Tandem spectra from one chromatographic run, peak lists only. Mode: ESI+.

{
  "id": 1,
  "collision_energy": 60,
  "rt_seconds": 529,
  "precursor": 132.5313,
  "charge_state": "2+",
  "mz_array": [59.931, 79.997, 88.005, 88.503, 88.507, 89.003, 89.503, 90.001, 91.055, 97.010, 97.512, 98.008, 98.508, 99.006, 99.513, 100.015, 100.510, 101.011, 101.509, 104.952, 105.070, 107.013, 109.516, 112.018, 115.964, 116.973, 117.960, 118.968, 119.957, 135.970, 140.975, 158.986],
  "intensity_array": [80, 25, 139, 34, 48, 999, 78, 71, 41, 118, 65, 868, 63, 71, 38, 38, 357, 27, 24, 21, 33, 81, 108, 44, 130, 36, 628, 218, 46, 200, 50, 29]
}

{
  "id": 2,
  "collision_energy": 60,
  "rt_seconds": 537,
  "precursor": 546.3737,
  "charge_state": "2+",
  "mz_array": [82.149, 85.102, 87.045, 89.060, 89.277, 91.055, 92.304, 93.070, 95.050, 103.055, 105.070, 109.240, 117.070, 119.086, 121.065, 133.086, 147.080, 149.330, 165.090, 177.111, 247.206, 291.232, 447.345],
  "intensity_array": [32, 175, 292, 999, 25, 405, 49, 183, 253, 126, 47, 29, 48, 36, 340, 379, 48, 28, 70, 64, 118, 57, 35]
}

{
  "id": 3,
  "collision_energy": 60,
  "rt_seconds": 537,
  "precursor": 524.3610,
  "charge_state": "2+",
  "mz_array": [73.029, 73.065, 79.055, 85.102, 87.045, 87.758, 89.060, 91.055, 93.070, 94.418, 95.050, 103.055, 105.045, 105.070, 107.049, 107.086, 117.070, 119.049, 121.065, 122.069, 131.070, 133.086, 144.297, 147.080, 165.091, 177.112, 185.591, 191.109, 199.126, 247.205, 291.232, 323.744, 385.876, 460.230, 489.276, 1006.066],
  "intensity_array": [182, 28, 26, 313, 290, 29, 999, 357, 155, 27, 242, 105, 36, 45, 33, 39, 55, 51, 355, 23, 36, 461, 24, 52, 126, 118, 22, 29, 26, 122, 92, 23, 24, 25, 27, 24]
}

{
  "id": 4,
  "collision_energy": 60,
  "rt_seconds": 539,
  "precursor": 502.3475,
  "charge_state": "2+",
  "mz_array": [71.086, 72.090, 73.029, 76.393, 79.055, 85.102, 87.045, 89.060, 91.055, 92.306, 93.070, 95.050, 103.055, 105.045, 105.070, 107.050, 117.070, 117.091, 119.086, 121.065, 122.068, 131.070, 131.086, 133.086, 147.081, 165.091, 177.112, 209.117, 210.787, 247.206, 291.232, 520.883, 544.667, 592.370, 786.399, 795.181],
  "intensity_array": [526, 31, 257, 30, 30, 275, 278, 999, 426, 97, 307, 369, 158, 37, 36, 36, 28, 38, 67, 575, 30, 41, 35, 412, 49, 130, 191, 52, 29, 161, 61, 34, 31, 32, 31, 34]
}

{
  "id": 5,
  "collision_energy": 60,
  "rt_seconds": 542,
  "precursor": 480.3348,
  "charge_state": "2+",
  "mz_array": [69.071, 71.086, 73.029, 73.066, 79.055, 80.055, 81.071, 85.102, 87.045, 89.060, 91.055, 92.305, 93.070, 95.050, 98.424, 103.055, 105.045, 105.070, 107.049, 107.086, 117.070, 119.049, 119.086, 121.065, 131.071, 133.086, 135.080, 142.295, 145.101, 147.080, 149.096, 165.091, 177.112, 247.205, 291.230, 401.892],
  "intensity_array": [30, 635, 193, 31, 32, 29, 28, 404, 258, 999, 470, 48, 311, 299, 25, 128, 37, 101, 38, 38, 90, 50, 160, 520, 39, 421, 28, 24, 24, 51, 24, 153, 94, 89, 86, 28]
}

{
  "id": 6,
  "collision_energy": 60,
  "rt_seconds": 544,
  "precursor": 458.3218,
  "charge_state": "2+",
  "mz_array": [69.071, 71.086, 73.029, 79.055, 81.071, 85.102, 87.045, 89.060, 91.055, 92.301, 92.306, 93.070, 95.050, 95.086, 100.729, 103.055, 105.045, 105.070, 107.050, 107.086, 109.102, 117.070, 119.050, 119.086, 121.065, 121.101, 131.086, 133.086, 145.100, 147.081, 165.091, 177.112, 209.116, 247.206, 291.233, 467.086],
  "intensity_array": [51, 785, 231, 61, 140, 465, 216, 999, 540, 42, 80, 354, 303, 59, 38, 146, 48, 210, 60, 61, 58, 41, 39, 141, 690, 54, 75, 404, 45, 124, 201, 63, 49, 42, 64, 40]
}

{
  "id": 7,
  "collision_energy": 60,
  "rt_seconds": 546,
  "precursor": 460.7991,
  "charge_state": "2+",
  "mz_array": [67.055, 69.071, 71.086, 79.055, 81.070, 85.102, 87.045, 89.060, 91.055, 92.306, 93.071, 93.393, 95.086, 101.239, 107.086, 108.188, 109.101, 117.070, 119.086, 121.065, 127.036, 135.080, 149.096, 165.091, 247.206, 402.702, 450.633, 569.320, 633.813, 777.424, 778.430, 864.187, 903.568],
  "intensity_array": [109, 90, 999, 73, 124, 359, 79, 421, 343, 162, 96, 49, 74, 54, 55, 50, 99, 67, 102, 108, 57, 62, 84, 179, 63, 53, 54, 59, 56, 925, 363, 83, 253]
}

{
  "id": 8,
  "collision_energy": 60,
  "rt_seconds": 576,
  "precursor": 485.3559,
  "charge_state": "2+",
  "mz_array": [71.086, 73.029, 80.055, 83.697, 85.102, 85.977, 87.045, 89.060, 91.054, 99.321, 102.068, 110.801, 117.091, 121.624, 133.086, 133.215, 146.095, 177.112, 219.113, 364.515, 485.360, 600.092],
  "intensity_array": [197, 379, 45, 25, 67, 29, 289, 999, 26, 26, 40, 28, 31, 24, 344, 28, 37, 65, 31, 31, 130, 28]
}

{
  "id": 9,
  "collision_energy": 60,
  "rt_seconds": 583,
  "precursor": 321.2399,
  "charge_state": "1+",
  "mz_array": [58.081, 67.055, 78.977, 79.055, 81.071, 86.993, 91.054, 114.980, 168.108, 321.236],
  "intensity_array": [114, 225, 129, 166, 203, 153, 183, 129, 139, 999]
}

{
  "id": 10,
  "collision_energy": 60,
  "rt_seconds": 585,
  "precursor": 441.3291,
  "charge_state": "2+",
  "mz_array": [67.055, 69.071, 70.066, 71.086, 73.029, 73.066, 79.055, 80.055, 81.071, 87.045, 89.060, 91.055, 92.304, 93.070, 95.086, 105.071, 107.086, 109.102, 119.086, 121.101, 123.117, 133.086, 133.101, 135.117, 145.101, 147.118, 149.096, 159.117, 161.133, 165.091, 177.112, 189.164, 381.117, 522.508, 795.081, 854.448],
  "intensity_array": [279, 238, 60, 227, 397, 88, 228, 58, 411, 193, 999, 224, 87, 311, 487, 292, 265, 240, 280, 171, 82, 523, 96, 93, 82, 45, 94, 64, 84, 48, 92, 61, 45, 45, 57, 47]
}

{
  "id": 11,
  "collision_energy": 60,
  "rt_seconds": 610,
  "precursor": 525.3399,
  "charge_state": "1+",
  "mz_array": [55.055, 73.029, 89.060, 91.055, 179.804, 184.073, 525.339],
  "intensity_array": [37, 55, 30, 30, 27, 31, 999]
}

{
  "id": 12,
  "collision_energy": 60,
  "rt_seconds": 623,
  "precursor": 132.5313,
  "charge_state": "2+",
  "mz_array": [59.931, 76.934, 77.495, 79.997, 86.942, 88.005, 88.504, 88.507, 89.003, 89.504, 90.001, 91.055, 97.010, 97.512, 98.008, 98.509, 99.006, 99.513, 100.014, 100.510, 101.012, 101.509, 104.952, 105.070, 107.013, 109.516, 110.016, 112.018, 115.964, 116.972, 117.960, 118.968, 119.957, 135.970, 140.975, 158.987],
  "intensity_array": [85, 22, 20, 34, 22, 148, 42, 36, 873, 62, 51, 25, 147, 76, 999, 81, 79, 52, 28, 329, 32, 24, 23, 28, 96, 129, 20, 38, 147, 37, 760, 247, 49, 236, 45, 26]
}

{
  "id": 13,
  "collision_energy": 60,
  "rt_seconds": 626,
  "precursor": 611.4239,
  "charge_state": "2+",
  "mz_array": [85.102, 87.045, 89.060, 90.240, 91.055, 92.306, 93.070, 95.049, 103.054, 105.070, 107.049, 117.071, 119.086, 121.065, 133.086, 135.080, 147.080, 163.112, 165.091, 174.253, 177.112, 212.553, 212.779, 289.251, 333.279, 357.465, 357.745, 720.341, 792.565, 1184.542],
  "intensity_array": [202, 380, 999, 40, 444, 218, 250, 297, 82, 65, 59, 46, 81, 425, 631, 58, 50, 64, 87, 42, 202, 49, 48, 62, 72, 45, 52, 47, 49, 50]
}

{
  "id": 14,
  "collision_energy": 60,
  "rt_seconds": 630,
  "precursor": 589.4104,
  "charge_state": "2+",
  "mz_array": [82.551, 85.102, 87.045, 89.060, 91.055, 92.302, 93.070, 95.050, 95.086, 102.068, 103.054, 105.045, 105.070, 107.050, 117.071, 119.086, 121.065, 131.071, 131.086, 133.086, 135.081, 147.080, 150.068, 162.304, 165.091, 177.113, 277.666, 289.253, 333.278, 341.643, 404.390, 608.036, 655.240],
  "intensity_array": [25, 120, 431, 999, 457, 107, 185, 234, 25, 32, 122, 46, 57, 44, 32, 36, 450, 52, 29, 463, 41, 27, 32, 24, 96, 166, 25, 101, 155, 24, 27, 28, 26]
}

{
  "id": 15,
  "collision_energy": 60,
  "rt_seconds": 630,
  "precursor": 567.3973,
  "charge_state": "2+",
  "mz_array": [85.015, 85.102, 87.045, 87.950, 89.060, 91.055, 92.303, 93.070, 95.050, 103.055, 105.045, 105.070, 107.050, 107.086, 117.070, 119.086, 121.065, 131.070, 133.086, 135.080, 139.729, 147.080, 163.112, 165.091, 166.337, 173.385, 175.096, 177.112, 289.252, 333.279, 520.977, 607.755],
  "intensity_array": [22, 204, 320, 24, 999, 421, 23, 200, 244, 121, 37, 40, 50, 24, 123, 40, 436, 48, 485, 37, 31, 54, 30, 131, 25, 24, 38, 141, 94, 145, 35, 28]
}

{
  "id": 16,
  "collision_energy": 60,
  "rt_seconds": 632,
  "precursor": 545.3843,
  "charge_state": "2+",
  "mz_array": [79.055, 83.086, 85.102, 87.045, 89.060, 91.055, 92.301, 92.308, 93.070, 95.050, 97.101, 103.055, 105.045, 105.070, 106.066, 111.117, 117.070, 119.086, 121.065, 131.070, 133.086, 135.080, 146.096, 147.080, 149.096, 165.091, 175.097, 177.112, 208.501, 289.253, 333.278, 545.382, 683.641, 683.758, 836.240],
  "intensity_array": [30, 23, 178, 335, 999, 479, 90, 41, 259, 269, 20, 119, 43, 84, 20, 27, 74, 44, 406, 38, 442, 25, 26, 92, 26, 131, 26, 136, 23, 81, 105, 33, 23, 24, 22]
}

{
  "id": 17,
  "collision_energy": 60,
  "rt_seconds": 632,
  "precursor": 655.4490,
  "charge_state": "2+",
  "mz_array": [91.055, 92.307, 93.070, 95.050, 101.040, 103.055, 105.070, 107.050, 117.070, 119.049, 119.086, 121.065, 127.693, 128.302, 131.071, 133.086, 135.081, 143.474, 147.081, 149.096, 150.067, 155.098, 163.112, 165.091, 177.112, 209.766, 289.253, 333.277, 477.089, 483.570, 595.711, 598.170, 620.583, 717.562, 934.001],
  "intensity_array": [881, 233, 312, 450, 50, 332, 239, 112, 100, 70, 115, 746, 51, 49, 102, 999, 49, 49, 69, 55, 50, 66, 58, 84, 351, 55, 324, 237, 55, 58, 54, 61, 51, 51, 58]
}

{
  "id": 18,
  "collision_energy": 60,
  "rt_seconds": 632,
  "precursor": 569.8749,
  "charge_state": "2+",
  "mz_array": [79.055, 85.102, 87.045, 89.060, 91.055, 92.302, 93.070, 95.050, 105.070, 121.065, 131.087, 133.086, 177.112, 199.094, 271.152, 329.437, 407.202, 451.229, 495.254, 539.289, 613.341, 614.342, 657.367, 701.392, 745.418, 746.422, 789.443, 813.529, 857.555, 858.556, 901.580, 945.610, 946.609, 953.528, 954.530, 989.631],
  "intensity_array": [59, 320, 106, 987, 308, 208, 182, 59, 202, 285, 58, 355, 93, 57, 56, 56, 213, 201, 86, 60, 104, 75, 91, 252, 259, 76, 63, 72, 87, 68, 111, 274, 84, 999, 420, 219]
}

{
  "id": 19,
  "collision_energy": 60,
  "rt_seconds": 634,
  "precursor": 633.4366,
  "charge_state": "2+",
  "mz_array": [89.060, 91.055, 92.304, 93.070, 95.050, 103.055, 105.045, 105.070, 107.049, 117.070, 119.049, 119.086, 121.065, 131.070, 133.086, 147.080, 147.954, 165.091, 177.112, 206.547, 289.253, 327.810, 333.279, 773.731, 883.800, 1043.938],
  "intensity_array": [999, 506, 36, 148, 185, 138, 24, 93, 31, 89, 29, 31, 465, 41, 497, 41, 28, 109, 145, 27, 153, 25, 123, 29, 28, 26]
}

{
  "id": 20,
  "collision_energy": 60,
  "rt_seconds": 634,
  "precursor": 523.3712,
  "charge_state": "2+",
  "mz_array": [73.029, 73.065, 77.039, 79.055, 85.102, 87.045, 89.060, 91.055, 92.306, 93.070, 95.050, 102.068, 103.055, 105.045, 105.070, 107.049, 117.070, 119.050, 119.086, 121.065, 131.070, 133.086, 135.080, 147.080, 165.091, 177.112, 191.107, 289.253, 333.279, 447.350, 495.833, 520.966, 563.720, 732.997],
  "intensity_array": [173, 23, 24, 28, 185, 232, 999, 441, 44, 213, 313, 35, 134, 43, 33, 37, 78, 24, 38, 480, 35, 453, 28, 77, 142, 96, 22, 108, 42, 21, 32, 22, 29, 21]
}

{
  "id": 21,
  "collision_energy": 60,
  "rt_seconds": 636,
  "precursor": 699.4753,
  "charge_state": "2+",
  "mz_array": [103.054, 105.070, 117.070, 119.086, 121.065, 131.070, 133.086, 134.089, 134.487, 135.080, 143.916, 147.080, 177.113, 216.475, 275.941, 289.252, 309.771, 311.433, 333.277, 699.479, 897.335, 1364.021],
  "intensity_array": [145, 116, 104, 92, 542, 100, 999, 62, 64, 92, 62, 317, 259, 59, 63, 281, 62, 65, 231, 87, 76, 80]
}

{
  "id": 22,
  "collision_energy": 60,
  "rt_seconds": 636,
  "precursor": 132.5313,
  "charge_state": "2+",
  "mz_array": [57.936, 59.931, 79.997, 86.942, 88.005, 88.506, 89.002, 89.503, 90.001, 97.010, 97.512, 98.008, 98.509, 99.006, 99.513, 100.015, 100.510, 101.012, 101.509, 107.013, 109.515, 112.018, 115.964, 116.972, 117.960, 118.968, 119.957, 135.970, 140.975, 158.986],
  "intensity_array": [22, 78, 24, 24, 146, 77, 999, 62, 66, 123, 67, 838, 69, 61, 38, 36, 307, 32, 20, 67, 95, 38, 123, 26, 688, 239, 47, 207, 41, 23]
}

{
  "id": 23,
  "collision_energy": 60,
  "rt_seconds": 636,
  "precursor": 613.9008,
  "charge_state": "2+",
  "mz_array": [85.102, 87.045, 89.060, 91.055, 92.302, 93.071, 95.050, 103.055, 105.070, 107.049, 121.065, 133.086, 135.080, 177.112, 283.175, 289.253, 407.203, 451.227, 463.251, 495.256, 539.283, 701.387, 745.415, 789.447, 790.452, 833.463, 857.548, 877.484, 901.582, 945.607, 989.632, 990.626, 1033.664, 1041.583, 1042.581, 1077.684],
  "intensity_array": [176, 233, 999, 541, 186, 149, 64, 75, 70, 145, 250, 433, 59, 87, 61, 130, 146, 180, 71, 170, 60, 255, 277, 300, 53, 224, 59, 137, 208, 185, 245, 57, 280, 618, 253, 213]
}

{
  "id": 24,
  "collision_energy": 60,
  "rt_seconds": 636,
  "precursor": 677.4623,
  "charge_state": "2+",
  "mz_array": [95.050, 103.055, 105.070, 107.049, 117.070, 119.086, 121.065, 123.667, 124.081, 131.071, 133.086, 135.081, 143.812, 147.080, 149.096, 152.275, 165.091, 177.112, 202.573, 289.252, 333.277, 351.327, 363.353, 447.345, 521.007],
  "intensity_array": [361, 100, 89, 90, 92, 82, 677, 45, 52, 57, 999, 50, 49, 187, 69, 44, 93, 256, 50, 251, 251, 39, 44, 54, 73]
}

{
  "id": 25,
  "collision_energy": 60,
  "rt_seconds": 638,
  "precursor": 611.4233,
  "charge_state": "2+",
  "mz_array": [85.102, 87.045, 89.060, 91.055, 92.306, 93.070, 95.050, 103.055, 105.045, 105.070, 107.049, 117.070, 119.086, 121.065, 124.081, 131.070, 133.065, 133.086, 135.080, 147.080, 149.096, 165.091, 175.097, 177.112, 289.252, 333.278, 520.921],
  "intensity_array": [153, 360, 999, 501, 50, 187, 172, 102, 34, 73, 27, 40, 69, 390, 26, 63, 20, 498, 37, 92, 29, 115, 27, 130, 117, 139, 21]
}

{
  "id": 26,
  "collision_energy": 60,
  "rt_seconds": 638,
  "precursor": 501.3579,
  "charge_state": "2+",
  "mz_array": [71.086, 73.029, 77.039, 85.102, 87.045, 89.060, 90.063, 91.055, 92.305, 93.070, 95.050, 99.117, 103.054, 104.513, 105.070, 107.049, 107.071, 115.056, 117.070, 119.086, 121.065, 126.230, 126.768, 131.070, 133.086, 135.372, 147.080, 156.693, 163.112, 165.091, 177.112, 209.118, 259.102, 289.251, 333.278, 718.421],
  "intensity_array": [461, 194, 42, 228, 235, 999, 39, 367, 108, 242, 278, 31, 107, 26, 46, 41, 29, 29, 49, 56, 643, 29, 30, 46, 455, 26, 42, 29, 31, 145, 124, 29, 30, 110, 47, 32]
}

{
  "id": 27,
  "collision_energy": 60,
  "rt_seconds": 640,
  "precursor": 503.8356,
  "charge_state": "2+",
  "mz_array": [71.086, 81.071, 85.102, 89.060, 91.055, 91.272, 92.305, 93.071, 95.050, 105.071, 107.049, 111.042, 121.065, 127.036, 133.086, 176.015, 177.112, 199.094, 289.253, 333.280, 407.202, 451.230, 495.251, 525.290, 569.310, 613.339, 657.362, 769.502, 813.529, 814.544, 821.449, 822.456, 857.555, 907.025, 989.641, 990.621],
  "intensity_array": [454, 31, 286, 443, 221, 34, 107, 47, 42, 50, 31, 53, 117, 31, 123, 29, 34, 36, 46, 31, 39, 166, 32, 51, 165, 171, 46, 117, 142, 37, 999, 332, 126, 34, 237, 36]
}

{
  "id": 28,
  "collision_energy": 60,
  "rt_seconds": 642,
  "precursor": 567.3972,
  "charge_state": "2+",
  "mz_array": [79.055, 80.055, 85.102, 87.045, 89.060, 91.055, 92.058, 92.307, 93.070, 95.050, 102.068, 103.055, 105.070, 107.049, 119.086, 120.411, 121.065, 131.070, 133.086, 135.080, 147.080, 149.097, 155.100, 162.902, 164.926, 165.091, 177.112, 289.252, 333.279, 407.667, 424.191, 533.102],
  "intensity_array": [27, 23, 143, 273, 999, 425, 22, 104, 241, 139, 24, 143, 97, 33, 25, 20, 475, 38, 455, 22, 42, 26, 22, 20, 21, 101, 99, 100, 45, 22, 25, 22]
}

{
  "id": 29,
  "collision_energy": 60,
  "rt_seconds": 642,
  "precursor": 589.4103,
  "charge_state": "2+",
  "mz_array": [85.102, 87.045, 89.060, 91.055, 92.058, 92.303, 93.070, 95.050, 103.055, 105.045, 105.071, 107.050, 117.070, 119.049, 119.086, 121.065, 131.070, 133.086, 135.080, 147.080, 149.096, 165.091, 175.096, 177.112, 209.117, 289.252, 295.979, 333.278, 420.421, 521.014, 564.265, 1126.265],
  "intensity_array": [151, 330, 999, 394, 27, 105, 209, 203, 121, 33, 76, 47, 48, 31, 30, 441, 39, 461, 41, 83, 29, 99, 20, 125, 27, 115, 22, 107, 21, 27, 27, 25]
}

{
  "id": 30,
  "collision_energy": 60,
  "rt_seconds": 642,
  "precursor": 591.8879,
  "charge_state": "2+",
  "mz_array": [85.102, 87.045, 89.060, 91.055, 92.307, 93.070, 95.050, 105.070, 117.070, 121.065, 133.086, 135.080, 147.080, 149.096, 177.112, 243.120, 289.253, 407.202, 451.230, 495.253, 613.342, 657.365, 701.386, 745.415, 746.419, 789.447, 833.462, 857.549, 901.579, 945.609, 946.599, 989.633, 990.644, 997.558, 998.553, 1033.646],
  "intensity_array": [262, 167, 972, 461, 92, 146, 80, 159, 74, 267, 399, 64, 67, 57, 180, 66, 167, 159, 303, 74, 82, 334, 230, 314, 74, 305, 60, 159, 190, 205, 70, 174, 93, 999, 471, 88]
}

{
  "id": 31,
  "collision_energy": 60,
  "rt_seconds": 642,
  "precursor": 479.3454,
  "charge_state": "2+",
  "mz_array": [69.071, 71.086, 72.090, 73.029, 80.352, 81.464, 85.102, 87.045, 89.060, 91.055, 92.058, 92.303, 93.070, 94.074, 95.050, 103.055, 105.045, 107.050, 107.071, 108.165, 117.070, 118.723, 121.065, 122.069, 131.071, 133.086, 135.079, 147.080, 149.097, 154.986, 165.091, 177.112, 289.253, 333.278, 447.347, 448.348],
  "intensity_array": [43, 627, 33, 98, 26, 30, 405, 214, 999, 488, 28, 106, 359, 25, 393, 214, 97, 48, 29, 26, 40, 22, 742, 25, 27, 427, 28, 55, 32, 25, 172, 150, 56, 62, 36, 30]
}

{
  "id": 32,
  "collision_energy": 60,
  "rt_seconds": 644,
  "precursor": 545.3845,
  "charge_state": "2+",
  "mz_array": [85.102, 87.045, 89.060, 90.063, 91.055, 92.302, 92.308, 93.070, 95.049, 103.055, 105.070, 114.616, 117.070, 119.085, 121.065, 131.071, 133.086, 147.080, 165.091, 177.112, 289.252, 333.279, 399.986, 744.457],
  "intensity_array": [208, 270, 999, 31, 438, 87, 47, 162, 296, 60, 35, 27, 30, 37, 462, 36, 495, 113, 151, 104, 53, 43, 29, 30]
}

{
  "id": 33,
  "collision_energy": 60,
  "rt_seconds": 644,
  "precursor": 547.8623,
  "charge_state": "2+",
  "mz_array": [79.055, 85.102, 87.044, 89.060, 91.055, 92.303, 95.050, 105.070, 107.049, 111.042, 121.065, 133.086, 147.081, 155.068, 289.252, 407.206, 429.340, 451.229, 460.892, 495.260, 569.309, 613.339, 619.905, 657.370, 701.394, 745.415, 746.412, 769.501, 813.529, 857.553, 901.586, 902.582, 909.503, 910.503, 945.606, 1077.690],
  "intensity_array": [49, 293, 47, 735, 304, 164, 55, 47, 70, 53, 229, 331, 52, 54, 53, 73, 49, 199, 50, 54, 58, 241, 50, 291, 271, 238, 51, 54, 82, 247, 299, 73, 999, 392, 191, 71]
}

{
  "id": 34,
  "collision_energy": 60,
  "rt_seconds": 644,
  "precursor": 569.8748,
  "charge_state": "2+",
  "mz_array": [85.102, 87.045, 89.060, 91.055, 92.302, 93.070, 95.050, 121.065, 127.036, 133.086, 155.068, 177.112, 243.120, 307.568, 333.279, 366.249, 407.202, 451.229, 495.253, 613.338, 614.350, 618.736, 657.366, 701.390, 745.416, 789.439, 813.527, 857.559, 889.519, 901.576, 902.591, 945.603, 946.616, 953.530, 954.534, 989.631],
  "intensity_array": [294, 91, 755, 354, 279, 49, 84, 146, 54, 390, 73, 170, 56, 55, 70, 56, 75, 172, 82, 187, 61, 55, 185, 270, 359, 93, 82, 261, 57, 195, 78, 179, 71, 999, 330, 220]
}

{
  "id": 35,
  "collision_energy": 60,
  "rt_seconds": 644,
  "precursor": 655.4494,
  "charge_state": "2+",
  "mz_array": [91.055, 92.301, 92.307, 93.070, 95.050, 98.175, 102.068, 103.055, 105.070, 114.691, 115.055, 117.070, 117.091, 119.049, 119.086, 121.065, 124.081, 131.071, 131.086, 133.086, 135.080, 147.080, 149.096, 155.609, 165.091, 175.096, 177.112, 221.570, 289.253, 298.582, 333.279, 411.992, 640.374, 728.514, 933.398],
  "intensity_array": [707, 109, 104, 233, 280, 35, 64, 212, 184, 36, 44, 69, 70, 41, 75, 503, 49, 158, 33, 999, 58, 162, 72, 31, 66, 44, 247, 35, 253, 38, 190, 38, 40, 35, 39]
}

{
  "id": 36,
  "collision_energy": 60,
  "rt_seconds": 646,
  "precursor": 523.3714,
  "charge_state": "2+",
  "mz_array": [73.029, 77.039, 84.701, 85.102, 87.045, 89.060, 91.055, 92.305, 93.070, 95.050, 99.117, 102.068, 103.055, 105.070, 107.312, 117.070, 119.049, 119.086, 121.065, 131.071, 133.086, 135.081, 147.080, 165.091, 177.112, 213.622, 232.964, 267.782, 275.204, 289.252, 333.278, 451.912, 600.215, 617.547, 722.763, 909.477],
  "intensity_array": [214, 31, 22, 244, 236, 999, 475, 165, 231, 362, 25, 24, 139, 105, 22, 26, 48, 50, 579, 29, 436, 37, 93, 167, 178, 25, 25, 23, 25, 124, 126, 26, 27, 27, 29, 28]
}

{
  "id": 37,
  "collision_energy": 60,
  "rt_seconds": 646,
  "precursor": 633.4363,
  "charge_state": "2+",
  "mz_array": [89.060, 91.055, 92.303, 93.070, 95.050, 102.068, 103.055, 105.045, 105.070, 107.049, 117.070, 117.091, 119.049, 119.086, 121.065, 124.081, 131.070, 131.085, 133.086, 135.080, 147.080, 149.096, 163.112, 165.091, 175.097, 177.112, 209.117, 289.253, 333.278],
  "intensity_array": [999, 457, 53, 169, 208, 50, 104, 25, 79, 50, 67, 23, 23, 51, 392, 22, 59, 25, 588, 26, 86, 48, 22, 102, 42, 153, 44, 157, 124]
}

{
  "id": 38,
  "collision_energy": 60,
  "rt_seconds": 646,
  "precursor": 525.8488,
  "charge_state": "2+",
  "mz_array": [85.102, 87.045, 89.060, 91.055, 92.304, 93.070, 95.049, 105.070, 107.050, 121.065, 133.086, 155.068, 166.090, 177.112, 289.252, 363.177, 407.202, 451.229, 495.258, 569.312, 613.342, 657.365, 658.368, 701.389, 769.502, 813.526, 814.527, 857.561, 858.564, 865.476, 866.480, 901.581, 902.584, 945.606, 1033.653, 1034.669],
  "intensity_array": [307, 55, 626, 263, 256, 34, 45, 46, 46, 138, 237, 37, 46, 129, 47, 34, 61, 164, 48, 137, 216, 195, 35, 121, 59, 130, 55, 108, 107, 999, 394, 138, 48, 40, 59, 51]
}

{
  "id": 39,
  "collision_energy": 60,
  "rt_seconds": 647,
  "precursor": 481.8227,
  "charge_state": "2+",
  "mz_array": [71.086, 73.029, 85.102, 87.045, 89.060, 91.055, 92.304, 93.071, 105.070, 120.743, 121.065, 127.037, 130.549, 133.086, 135.080, 144.539, 177.111, 191.104, 289.539, 313.250, 329.244, 525.289, 569.317, 613.339, 725.482, 769.501, 770.508, 777.422, 778.428, 813.529, 945.606, 946.618, 947.558],
  "intensity_array": [606, 166, 313, 39, 371, 173, 148, 35, 34, 26, 34, 43, 31, 154, 41, 30, 34, 197, 32, 38, 66, 64, 124, 38, 37, 63, 42, 999, 337, 70, 193, 47, 41]
}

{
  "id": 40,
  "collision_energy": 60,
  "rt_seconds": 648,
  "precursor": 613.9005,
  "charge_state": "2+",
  "mz_array": [85.102, 87.045, 89.060, 91.055, 92.302, 95.050, 105.070, 107.049, 121.065, 133.086, 166.090, 177.112, 211.114, 289.253, 407.204, 451.235, 495.256, 539.280, 657.364, 701.393, 745.422, 746.422, 789.440, 790.442, 833.467, 877.490, 901.585, 945.606, 989.629, 990.635, 1033.667, 1034.661, 1041.578, 1042.591, 1077.682, 1078.683],
  "intensity_array": [278, 145, 999, 489, 123, 84, 158, 143, 261, 420, 83, 139, 145, 135, 70, 257, 187, 139, 170, 205, 293, 72, 324, 72, 248, 132, 128, 203, 325, 141, 247, 149, 626, 338, 187, 70]
}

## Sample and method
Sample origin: Rattus norvegicus
Mass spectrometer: Thermo Q Exactive Orbitrap
Material: feces
Dose: 100 mg/kg body weight
Time: 2 weeks
Health: CCl4-induced liver fibrosis
Run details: sample source: Sily
Data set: Bashaga Mongolian medicine anti-liver based on ' intestinal flora-tryptophan metabolism-liver axis ' Study on the mechanism of fiber action
Accession: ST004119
